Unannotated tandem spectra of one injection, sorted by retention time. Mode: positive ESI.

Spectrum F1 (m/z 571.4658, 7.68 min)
569.4705 | 62
363.2619 | 34
246.2258 | 31
219.1765 | 33
203.1856 | 42
172.1080 | 35
163.1359 | 35
143.0174 | 100
133.0274 | 34
71.0713 | 33

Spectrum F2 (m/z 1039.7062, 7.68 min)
539.3965 | 16
538.3992 | 35
537.3927 | 100
526.3110 | 4
525.3063 | 21
485.5067 | 3
369.2039 | 3
331.2211 | 3
275.1151 | 6
143.0144 | 5

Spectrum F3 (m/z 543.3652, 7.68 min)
541.4499 | 78
540.3923 | 100
333.1196 | 47
331.1005 | 77
222.9958 | 48
220.9942 | 77
184.9431 | 48
162.9427 | 77
110.1021 | 46
107.0859 | 47

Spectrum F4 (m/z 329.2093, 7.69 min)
224.9945 | 36
220.9734 | 35
190.9680 | 49
170.9818 | 35
166.9360 | 35
162.9402 | 100
148.9285 | 39
136.9349 | 50
134.9413 | 47
91.0561 | 40

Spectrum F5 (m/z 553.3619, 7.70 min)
551.6385 | 54
551.3575 | 71
550.6180 | 100
363.1736 | 61
321.9661 | 52
267.1795 | 45
167.0691 | 71
163.1206 | 46
139.0839 | 50
95.0883 | 46

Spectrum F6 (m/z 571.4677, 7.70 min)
569.4700 | 27
569.3439 | 34
569.3024 | 24
331.1739 | 26
289.2798 | 25
212.2267 | 26
179.1105 | 30
143.0162 | 100
141.0793 | 34
123.1144 | 30

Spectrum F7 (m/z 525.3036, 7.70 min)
523.7534 | 100
314.6721 | 83
284.2443 | 84
240.1792 | 84
217.7541 | 92
203.1799 | 91
187.1366 | 87
160.9846 | 81
123.1134 | 84
121.1021 | 81

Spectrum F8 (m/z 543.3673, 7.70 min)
541.4438 | 76
540.3889 | 100
388.1816 | 35
236.0147 | 36
230.9973 | 40
218.9926 | 57
216.9777 | 36
191.1726 | 37
140.9965 | 37
109.0998 | 47

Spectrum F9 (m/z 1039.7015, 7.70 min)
543.8903 | 38
543.3597 | 17
538.3993 | 38
537.3913 | 100
404.1062 | 14
329.2081 | 39
281.0417 | 16
275.1075 | 14
143.0148 | 22
115.0178 | 23

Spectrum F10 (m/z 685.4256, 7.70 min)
683.4340 | 59
537.3880 | 100
531.3331 | 45
297.2779 | 39
258.2115 | 35
249.7236 | 40
235.1776 | 41
179.0679 | 39
173.0676 | 36
149.1346 | 34

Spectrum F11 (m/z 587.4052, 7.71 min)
445.1661 | 67
381.2443 | 57
323.1959 | 54
309.2618 | 59
233.1552 | 60
221.1952 | 63
219.1751 | 100
143.0119 | 69
137.1355 | 54
109.0977 | 53

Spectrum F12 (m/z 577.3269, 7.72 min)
577.3278 | 26
574.3923 | 26
411.1516 | 32
410.1435 | 25
409.1430 | 23
383.8451 | 18
242.9607 | 60
240.9563 | 100
189.1625 | 17
89.0051 | 17

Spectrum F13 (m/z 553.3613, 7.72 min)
551.4357 | 80
550.6258 | 100
550.3574 | 82
534.2922 | 88
509.3596 | 95
299.3493 | 92
281.2290 | 83
258.9702 | 79
250.0258 | 83
183.1529 | 85

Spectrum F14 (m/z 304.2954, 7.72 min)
302.2517 | 53
287.2187 | 54
286.1537 | 36
263.1219 | 59
216.9942 | 45
212.2382 | 100
194.9217 | 51
192.8680 | 48
172.1055 | 54
111.0586 | 41

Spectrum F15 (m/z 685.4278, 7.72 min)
685.4379 | 100
683.6328 | 27
645.3337 | 29
603.4228 | 28
559.3639 | 31
537.3890 | 35
478.2999 | 37
429.2326 | 29
173.0733 | 27
89.9484 | 33

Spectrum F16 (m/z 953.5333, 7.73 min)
731.4072 | 62
675.3641 | 74
564.2325 | 43
563.2250 | 100
537.3960 | 49
415.1793 | 52
164.1101 | 41
149.0614 | 60
143.0155 | 45
107.0487 | 57

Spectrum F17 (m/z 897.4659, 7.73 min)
675.3638 | 51
619.2891 | 36
564.2217 | 31
563.2274 | 100
538.3896 | 36
537.4207 | 31
537.3835 | 45
415.1781 | 31
388.2878 | 29
163.1125 | 94

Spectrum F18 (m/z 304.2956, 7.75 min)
213.1443 | 32
212.2359 | 100
183.1072 | 29
162.9353 | 33
159.9385 | 33
149.1907 | 28
136.1097 | 37
122.9921 | 35
106.0631 | 28
92.0541 | 26

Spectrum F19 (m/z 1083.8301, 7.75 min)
571.4373 | 13
570.4374 | 49
569.4346 | 100
568.3347 | 9
537.3954 | 27
364.2713 | 21
363.2646 | 35
251.1456 | 9
226.9492 | 10
143.0157 | 10

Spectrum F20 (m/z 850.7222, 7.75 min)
808.0082 | 17
537.3979 | 19
333.1550 | 15
329.2151 | 32
301.2847 | 17
161.0293 | 26
143.0164 | 100
115.0206 | 24
107.0869 | 16
100.0765 | 14

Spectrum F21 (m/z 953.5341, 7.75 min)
732.4146 | 35
731.4233 | 43
675.3438 | 49
619.2896 | 44
563.2303 | 82
537.3875 | 36
415.1752 | 31
163.1094 | 100
159.0799 | 37
149.0610 | 55

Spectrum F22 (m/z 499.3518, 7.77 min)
497.3804 | 84
442.2213 | 90
441.2152 | 97
389.1014 | 73
372.3621 | 73
219.2075 | 100
165.0942 | 73
109.0977 | 85
107.0873 | 75
57.0116 | 81

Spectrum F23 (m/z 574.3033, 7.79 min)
543.2651 | 32
487.1970 | 50
445.1951 | 58
361.1366 | 45
347.1757 | 45
299.0522 | 25
240.9575 | 42
168.9429 | 32
147.1151 | 47
116.0162 | 100

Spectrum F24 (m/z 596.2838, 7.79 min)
596.2913 | 100
594.7070 | 8
497.2698 | 28
485.0705 | 7
482.4220 | 7
442.2277 | 9
413.1185 | 8
213.1672 | 8
193.1996 | 7
98.8890 | 7

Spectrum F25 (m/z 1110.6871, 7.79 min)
599.3004 | 3
598.2883 | 12
597.2935 | 29
596.2925 | 100
538.4002 | 3
537.3898 | 7
497.2710 | 3

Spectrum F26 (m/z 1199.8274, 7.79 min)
785.3649 | 3
686.4351 | 6
685.4352 | 15
543.8996 | 3
540.4028 | 4
539.3954 | 12
538.3976 | 46
537.3926 | 100
537.3093 | 3
537.2173 | 3

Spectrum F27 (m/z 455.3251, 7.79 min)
455.3263 | 100
280.0951 | 25
239.1870 | 27
186.0898 | 25
177.1606 | 22
158.0935 | 24
149.1284 | 49
123.1222 | 22
119.0833 | 22
94.9486 | 23

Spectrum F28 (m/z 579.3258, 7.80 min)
577.3441 | 26
538.3107 | 31
537.3105 | 100
409.1423 | 25
307.0675 | 14
242.9535 | 48
241.9543 | 14
240.9569 | 62
168.9404 | 43
79.0740 | 13

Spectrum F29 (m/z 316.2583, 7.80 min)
316.2607 | 100
301.2384 | 25
300.2309 | 93
247.2575 | 17
247.0040 | 17
245.1864 | 17
231.1634 | 28
185.9405 | 18
173.1148 | 18
116.9556 | 20

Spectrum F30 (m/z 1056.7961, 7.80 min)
540.3939 | 17
539.3947 | 62
539.3154 | 7
538.3970 | 100
538.3091 | 12
537.3931 | 96
537.3074 | 13

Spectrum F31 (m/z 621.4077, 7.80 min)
621.4155 | 61
580.3419 | 23
579.3277 | 35
578.3394 | 46
577.3323 | 22
411.1438 | 51
242.9545 | 66
241.9606 | 30
240.9587 | 100
168.9376 | 22

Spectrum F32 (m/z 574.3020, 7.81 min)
537.3021 | 54
447.1934 | 25
409.1400 | 50
361.1371 | 46
305.0664 | 26
240.9587 | 72
186.9479 | 24
168.9383 | 28
143.0164 | 41
116.0160 | 100

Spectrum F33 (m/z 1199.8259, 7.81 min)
687.4535 | 4
686.4365 | 11
685.4267 | 17
546.4462 | 2
539.3842 | 8
538.3931 | 32
538.3083 | 3
537.3925 | 100
537.2985 | 4
144.0222 | 2

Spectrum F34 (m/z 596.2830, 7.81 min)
596.2888 | 100
579.5633 | 23
270.1646 | 23
225.0065 | 21
211.0395 | 21
201.1535 | 20
181.0818 | 21
175.1555 | 21
122.0974 | 20
121.1031 | 19

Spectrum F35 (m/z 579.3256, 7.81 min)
577.3681 | 25
577.3327 | 24
538.3134 | 44
537.3033 | 100
421.4084 | 24
409.1435 | 27
242.9527 | 74
240.9559 | 66
196.9536 | 22
168.9389 | 34

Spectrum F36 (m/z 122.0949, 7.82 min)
122.0952 | 50
108.0689 | 39
107.0712 | 100
106.0690 | 57

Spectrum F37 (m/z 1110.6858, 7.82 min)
601.3607 | 18
598.3151 | 36
597.2930 | 26
596.2896 | 100
595.7072 | 17
539.3929 | 20
538.3842 | 49
537.3963 | 39
304.1203 | 18
145.0238 | 21

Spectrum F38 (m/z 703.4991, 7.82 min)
703.5095 | 100
701.4153 | 46
701.3754 | 44
670.4754 | 40
537.3094 | 45
535.2675 | 41
309.2062 | 40
147.8466 | 45
123.1200 | 48
107.0924 | 47

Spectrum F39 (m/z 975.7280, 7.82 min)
975.7377 | 62
957.7232 | 100
910.2468 | 43
537.3939 | 97
463.3418 | 57
463.2869 | 40
457.3352 | 40
450.6684 | 42
355.0800 | 40
346.1134 | 43

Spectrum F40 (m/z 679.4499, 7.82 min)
679.4514 | 100
677.5289 | 27
677.4643 | 28
677.4203 | 40
624.3658 | 26
605.4138 | 27
567.3163 | 27
537.4088 | 29
511.2570 | 36
399.1409 | 26

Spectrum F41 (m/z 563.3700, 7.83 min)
563.3734 | 100
561.3914 | 27
561.3459 | 16
503.3262 | 18
480.1338 | 16
416.7552 | 22
391.2148 | 18
342.2436 | 16
213.1091 | 16
109.0997 | 16

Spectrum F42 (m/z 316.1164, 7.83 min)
316.1153 | 62
300.2304 | 44
273.0637 | 40
262.0568 | 42
215.0370 | 37
197.0801 | 49
196.0796 | 51
154.0169 | 100
123.0803 | 63
119.0851 | 59

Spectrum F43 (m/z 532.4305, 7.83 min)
529.3680 | 19
385.2968 | 14
318.7799 | 15
193.1914 | 15
161.0297 | 24
143.0148 | 100
133.0983 | 14
133.0348 | 15
113.1343 | 15
105.0000 | 36

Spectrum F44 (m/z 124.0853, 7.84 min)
121.0878 | 24
120.0802 | 30
107.0727 | 49
106.0654 | 100
92.0464 | 23

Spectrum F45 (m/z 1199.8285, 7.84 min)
701.1544 | 5
686.4277 | 17
685.4351 | 10
540.4053 | 5
539.4023 | 15
538.3954 | 29
537.4666 | 6
537.3953 | 100
306.7293 | 6
281.0320 | 5

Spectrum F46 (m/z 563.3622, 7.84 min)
523.2389 | 36
515.2926 | 33
391.1953 | 61
367.4544 | 46
310.3058 | 100
239.0965 | 39
197.0798 | 35
182.1199 | 37
151.0635 | 35
95.0806 | 39

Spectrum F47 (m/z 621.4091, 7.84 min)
621.4170 | 100
619.4042 | 48
581.3666 | 35
529.2477 | 43
525.8555 | 33
260.0186 | 34
242.9642 | 35
240.9804 | 33
240.9562 | 54
159.0610 | 35

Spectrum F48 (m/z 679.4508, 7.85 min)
677.4863 | 95
677.4417 | 95
677.1925 | 100
656.9080 | 70
633.9116 | 73
537.3903 | 100
478.9398 | 88
207.1026 | 72
135.0480 | 78
107.0430 | 69

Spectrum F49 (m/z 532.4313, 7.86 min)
408.7892 | 19
403.1742 | 14
329.0882 | 15
233.2343 | 13
175.1496 | 15
143.0158 | 100
106.0036 | 14
104.9989 | 32
94.0142 | 14
78.0191 | 13

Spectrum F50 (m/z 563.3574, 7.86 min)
561.3838 | 100
560.3846 | 87
543.3522 | 67
504.4390 | 63
482.8857 | 69
377.3216 | 62
310.3125 | 79
255.1503 | 61
197.0740 | 61
95.0864 | 60

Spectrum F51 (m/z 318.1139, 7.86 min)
316.2632 | 100
302.2425 | 19
301.2396 | 23
300.2334 | 64
300.0936 | 17
286.2197 | 30
260.0553 | 31
154.0176 | 16
135.0781 | 19
126.0124 | 17

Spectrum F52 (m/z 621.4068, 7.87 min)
621.4138 | 52
579.3360 | 45
578.3333 | 29
577.3330 | 40
411.1397 | 67
409.1472 | 31
242.9540 | 99
240.9566 | 100
186.9491 | 26
168.9381 | 35

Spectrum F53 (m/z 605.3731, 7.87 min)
603.4131 | 25
563.4219 | 24
551.3523 | 32
538.4023 | 54
537.3923 | 100
531.5031 | 25
513.4014 | 23
179.0600 | 24
147.1167 | 30
129.9869 | 24

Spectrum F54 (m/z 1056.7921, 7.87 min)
543.3674 | 3
541.3924 | 4
540.3981 | 14
539.3960 | 49
538.3977 | 100
537.3936 | 96

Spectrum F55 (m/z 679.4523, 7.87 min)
679.4590 | 100
677.4758 | 36
538.4177 | 39
511.2588 | 29
511.2515 | 43
495.2677 | 39
455.1924 | 39
399.1231 | 29
185.0947 | 27
84.1130 | 32

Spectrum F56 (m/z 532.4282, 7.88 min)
257.2371 | 8
161.0258 | 13
145.0100 | 10
143.0155 | 100
133.0286 | 20
122.0997 | 9
115.0196 | 25
106.0020 | 10
105.0000 | 50
89.0051 | 16

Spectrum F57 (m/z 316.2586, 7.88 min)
316.2612 | 100
302.2433 | 10
301.2314 | 31
300.2301 | 55
286.2115 | 19
270.0667 | 5
260.2002 | 7
245.1769 | 6
138.8799 | 5
45.9481 | 6

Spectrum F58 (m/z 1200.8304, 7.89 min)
687.4406 | 2
686.4265 | 7
685.4302 | 17
540.4021 | 3
539.3951 | 16
538.3958 | 43
537.3937 | 100

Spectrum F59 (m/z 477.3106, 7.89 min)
477.3100 | 100
475.3236 | 60
365.1852 | 30
287.1545 | 29
251.0489 | 45
235.0617 | 33
192.1085 | 29
191.1799 | 33
170.9012 | 33
153.0517 | 40

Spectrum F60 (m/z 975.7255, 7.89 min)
975.7297 | 100
959.7020 | 21
957.7094 | 32
537.3942 | 27
373.3383 | 22
359.1878 | 24
316.2692 | 38
273.0745 | 21
145.0311 | 23
143.0135 | 32

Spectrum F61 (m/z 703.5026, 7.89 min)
703.5010 | 100
701.4970 | 38
701.4199 | 70
645.3640 | 29
537.3959 | 33
533.3432 | 26
405.2716 | 25
283.0645 | 25
222.9751 | 25
122.0997 | 27

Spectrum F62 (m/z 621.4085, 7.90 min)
621.4171 | 27
580.3399 | 16
579.3252 | 34
577.3329 | 24
409.1451 | 33
243.9628 | 19
242.9557 | 56
240.9588 | 100
188.9424 | 16
168.9380 | 21

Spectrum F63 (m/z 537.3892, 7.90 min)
537.3937 | 100
528.7810 | 1
513.4240 | 1
467.8667 | 1
461.8673 | 1
407.3860 | 1
369.2007 | 2
292.1953 | 1
285.1902 | 1
89.9616 | 1

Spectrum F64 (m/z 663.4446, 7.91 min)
663.4502 | 23
608.3927 | 39
607.3918 | 63
553.3500 | 21
552.3303 | 32
551.3270 | 100
496.2647 | 41
495.2644 | 77
439.1995 | 33
345.1620 | 36

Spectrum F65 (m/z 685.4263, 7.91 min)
685.4336 | 100
683.7921 | 8
683.4850 | 8
683.4179 | 15
595.4697 | 7
537.3821 | 10
509.2563 | 10
366.2918 | 8
174.0616 | 8
111.1489 | 8

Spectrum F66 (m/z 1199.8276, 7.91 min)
686.4380 | 8
685.4330 | 13
540.3976 | 5
539.3963 | 9
538.3979 | 34
537.3925 | 100

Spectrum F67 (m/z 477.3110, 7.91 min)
475.3935 | 95
475.3302 | 74
389.1511 | 50
365.2050 | 52
251.0540 | 55
239.9512 | 60
199.1656 | 51
163.1487 | 56
153.0541 | 100
149.1298 | 48

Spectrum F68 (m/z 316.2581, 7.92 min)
314.2463 | 77
260.0700 | 63
245.2088 | 68
227.0445 | 77
198.1249 | 75
197.0896 | 63
188.1182 | 100
184.1131 | 75
172.1159 | 68
161.0833 | 64

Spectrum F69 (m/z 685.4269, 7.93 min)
685.4337 | 100
683.8328 | 6
683.4296 | 17
630.3687 | 7
629.3766 | 9
612.3731 | 6
604.3513 | 9
537.3226 | 7
413.4258 | 7
341.0367 | 7

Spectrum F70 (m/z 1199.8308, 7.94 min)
687.4376 | 2
686.4358 | 9
685.4337 | 18
540.3989 | 2
539.3951 | 18
538.3964 | 41
537.3918 | 100

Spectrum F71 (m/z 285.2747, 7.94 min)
242.1171 | 46
212.1438 | 100
207.9999 | 44
198.1316 | 49
197.1089 | 53
196.1098 | 51
185.1144 | 92
182.1009 | 52
142.0122 | 57
136.0838 | 51

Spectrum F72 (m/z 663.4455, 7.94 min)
663.4523 | 45
661.3416 | 44
609.3900 | 30
608.3917 | 42
607.3895 | 100
552.3272 | 36
551.3255 | 69
495.2594 | 65
439.2049 | 44
345.1610 | 27

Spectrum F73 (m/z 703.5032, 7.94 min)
703.5079 | 100
701.8022 | 27
701.4920 | 25
701.4312 | 76
646.3570 | 27
645.3663 | 26
593.3969 | 25
592.3990 | 25
591.3813 | 49
128.9653 | 25

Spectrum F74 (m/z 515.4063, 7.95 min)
513.4077 | 17
417.7753 | 12
387.1113 | 12
249.1323 | 12
213.1612 | 12
201.1674 | 12
145.0181 | 19
144.0204 | 27
143.0150 | 100
115.0211 | 32

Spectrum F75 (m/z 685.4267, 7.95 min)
685.4352 | 100
683.4372 | 16
654.9547 | 6
538.3257 | 10
431.2961 | 7
173.0842 | 8
136.9489 | 7
123.0978 | 8
122.0995 | 7
72.9834 | 7

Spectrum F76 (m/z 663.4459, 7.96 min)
663.4517 | 61
608.3951 | 49
607.3851 | 63
552.3301 | 67
551.3292 | 100
537.3966 | 24
495.2625 | 89
439.2017 | 27
383.1404 | 26
345.1617 | 50

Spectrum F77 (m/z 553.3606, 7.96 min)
551.6331 | 30
551.4125 | 32
551.3235 | 100
550.6142 | 77
444.2767 | 25
313.1800 | 23
287.1473 | 24
164.1465 | 27
140.0855 | 28
107.0470 | 24

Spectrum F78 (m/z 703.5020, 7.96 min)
701.4329 | 100
645.3737 | 34
645.3576 | 42
608.7480 | 28
537.4124 | 25
533.3668 | 25
479.2629 | 24
315.0673 | 27
154.0181 | 27
122.1017 | 27

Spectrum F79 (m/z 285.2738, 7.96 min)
283.2314 | 39
283.0941 | 46
212.1390 | 40
210.1237 | 38
198.1275 | 77
185.1179 | 100
174.9947 | 39
169.0844 | 39
144.0808 | 45
132.0851 | 41

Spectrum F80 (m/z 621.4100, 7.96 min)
621.4100 | 37
579.3313 | 32
578.3369 | 36
577.3360 | 32
411.1401 | 23
409.1403 | 38
242.9577 | 77
240.9571 | 100
224.9444 | 16
170.9336 | 21

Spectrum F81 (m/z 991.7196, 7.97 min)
958.6993 | 20
538.3969 | 74
537.3909 | 100
479.3172 | 31
477.3183 | 30
475.3578 | 18
474.3590 | 19
459.2949 | 23
365.1910 | 18
135.9468 | 17

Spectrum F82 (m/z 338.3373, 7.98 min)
329.0943 | 11
257.2703 | 26
256.2604 | 100
231.1142 | 11
175.1186 | 11
139.1133 | 12
137.1331 | 15
128.1011 | 12
114.0847 | 12
95.0873 | 13

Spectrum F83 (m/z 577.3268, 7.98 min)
575.4258 | 22
411.1462 | 24
410.1420 | 19
409.1442 | 37
242.9558 | 49
240.9571 | 100
222.9419 | 18
182.9346 | 23
170.9349 | 19
168.9376 | 21

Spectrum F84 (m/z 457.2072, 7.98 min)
455.3363 | 14
247.1086 | 17
247.0999 | 25
246.0999 | 100
219.0895 | 23
206.0840 | 21
196.0736 | 17
168.0766 | 17
142.0657 | 26
116.0503 | 15

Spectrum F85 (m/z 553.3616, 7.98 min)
551.4180 | 62
551.3224 | 100
550.6202 | 48
537.5262 | 23
516.5672 | 18
454.9079 | 19
391.2848 | 20
225.1199 | 18
187.0821 | 20
162.1255 | 18

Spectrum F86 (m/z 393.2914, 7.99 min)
391.2949 | 15
390.2901 | 17
307.2173 | 15
288.9514 | 15
229.2027 | 18
224.1057 | 15
169.0946 | 15
149.0229 | 100
148.1081 | 21
132.0486 | 25

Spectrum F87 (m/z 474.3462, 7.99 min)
471.3618 | 30
448.3643 | 23
362.2315 | 34
362.2055 | 46
361.1948 | 100
305.1331 | 47
251.0436 | 35
250.0740 | 30
249.0645 | 83
119.0833 | 22

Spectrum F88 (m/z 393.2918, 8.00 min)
326.7044 | 9
302.2727 | 9
249.1103 | 9
218.1770 | 9
214.1153 | 10
192.1385 | 9
151.0730 | 11
150.0497 | 10
149.0226 | 100
121.0301 | 17

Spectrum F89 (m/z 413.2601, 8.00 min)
309.2543 | 49
303.1454 | 100
301.1403 | 88
263.0987 | 51
252.8690 | 51
218.1123 | 54
182.9290 | 52
151.1513 | 57
107.0799 | 63
58.0502 | 54

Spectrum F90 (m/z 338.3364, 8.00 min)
257.2610 | 50
256.2599 | 100
237.1470 | 31
223.1114 | 30
210.1263 | 39
152.1416 | 28
135.1172 | 30
109.1017 | 28
97.0684 | 36
95.0843 | 28

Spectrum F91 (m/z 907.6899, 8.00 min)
540.4017 | 2
539.3925 | 10
538.3940 | 29
537.3932 | 100
394.2996 | 5
393.2936 | 12
369.2020 | 3

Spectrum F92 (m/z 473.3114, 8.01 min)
471.3281 | 10
363.1880 | 10
362.1981 | 19
361.1938 | 89
306.1297 | 21
305.1274 | 100
250.0733 | 26
249.0668 | 79
173.0307 | 10
158.0966 | 12

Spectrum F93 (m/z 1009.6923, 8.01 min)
540.4143 | 3
539.3968 | 11
538.3967 | 27
538.1489 | 3
537.3906 | 100
497.2993 | 3
496.3024 | 18
495.2955 | 47
360.7807 | 3
308.0829 | 3

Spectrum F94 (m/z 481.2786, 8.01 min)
333.0197 | 82
303.1974 | 81
233.1714 | 79
202.0887 | 100
196.0204 | 77
195.1186 | 79
177.0783 | 74
150.8994 | 81
103.0507 | 74
94.0642 | 77

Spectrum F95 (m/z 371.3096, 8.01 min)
317.2190 | 18
236.1397 | 20
135.1427 | 19
130.0582 | 29
129.0525 | 87
128.0852 | 20
112.0443 | 16
111.0424 | 68
101.0592 | 100
99.0175 | 17

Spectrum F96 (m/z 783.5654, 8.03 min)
415.2715 | 3
414.2668 | 19
413.2643 | 67
395.3026 | 5
394.2976 | 28
393.2950 | 100
301.1394 | 10
281.1705 | 3
189.0135 | 3
171.0032 | 2

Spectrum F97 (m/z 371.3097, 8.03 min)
312.1419 | 14
170.1005 | 14
145.0788 | 14
142.0216 | 16
139.1143 | 13
129.0537 | 71
128.9788 | 17
112.0444 | 13
111.0435 | 48
101.0590 | 100

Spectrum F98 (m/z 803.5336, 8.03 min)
415.2727 | 4
414.2664 | 25
413.2641 | 100
302.1445 | 4
301.1397 | 16
189.0120 | 4
171.0027 | 3

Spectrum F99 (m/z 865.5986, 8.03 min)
822.0737 | 9
735.9919 | 9
496.3045 | 44
495.2982 | 100
478.3199 | 11
413.2684 | 9
395.3014 | 14
394.2968 | 19
393.2971 | 33
310.7404 | 9

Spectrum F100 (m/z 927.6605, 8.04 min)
925.6069 | 2
553.3513 | 3
540.3971 | 3
539.3948 | 18
538.3966 | 43
537.3901 | 100
414.2639 | 10
413.2639 | 15
369.2138 | 3
301.1371 | 3

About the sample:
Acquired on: maXis
Run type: standard
Dose: 10 µM
Extract: methanol
Dataset: NIH Pharmacologically Active Library
Accession: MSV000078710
